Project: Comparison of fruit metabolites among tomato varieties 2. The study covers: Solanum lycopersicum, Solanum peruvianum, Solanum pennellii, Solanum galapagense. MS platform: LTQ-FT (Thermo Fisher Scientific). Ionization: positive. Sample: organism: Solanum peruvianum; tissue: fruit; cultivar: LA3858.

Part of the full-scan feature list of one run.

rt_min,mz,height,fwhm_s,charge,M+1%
5.56,1361.269,1.7e4,25,-,-
5.59,810.848,6.0e3,58,-,-
5.59,570.316,5.6e3,36,-,-
5.61,215.848,7.3e3,32,-,-
5.61,154.998,4.1e3,14,-,-
5.64,1125.692,1.1e4,25,-,-
5.64,376.033,1.0e4,9,-,-
5.64,359.747,8.9e3,16,-,-
5.64,818.895,5.5e3,11,-,-
5.68,311.002,5.2e4,72,-,-
5.68,309.987,6.1e3,28,-,-
5.68,811.884,3.9e3,12,-,-
5.70,269.813,9.0e3,21,-,-
5.70,310.998,6.1e3,43,-,-
5.79,821.914,8.5e3,36,-,-
5.79,810.467,6.4e3,48,-,-
5.82,309.005,4.5e4,16,-,-
5.82,553.264,3.1e4,25,-,-
5.88,821.410,7.9e3,9,-,-
5.91,236.184,3.7e4,13,-,-
5.91,539.616,1.1e4,20,-,-
5.91,553.935,9.4e3,7,-,-
5.91,553.587,9.0e3,18,-,-
5.91,612.292,8.4e3,27,-,-
5.91,1119.734,7.7e3,27,-,-
5.91,359.740,6.7e3,7,-,-
5.91,571.330,6.2e3,14,-,-
5.91,1218.514,3.1e3,14,-,-
5.94,609.241,1.0e4,14,-,-
5.97,269.811,9.9e3,30,-,-
5.97,267.948,4.7e3,30,-,-
6.00,1114.556,1.4e4,13,-,-
6.00,818.395,7.4e3,14,-,-
6.00,821.902,5.4e3,14,-,-
6.03,609.291,6.7e4,52,-,-
6.03,811.903,1.4e4,156,-,-
6.03,313.992,1.3e4,25,-,-
6.06,1124.645,8.0e3,13,-,-
6.06,609.241,7.0e3,7,-,-
6.09,415.198,1.6e4,9,-,-
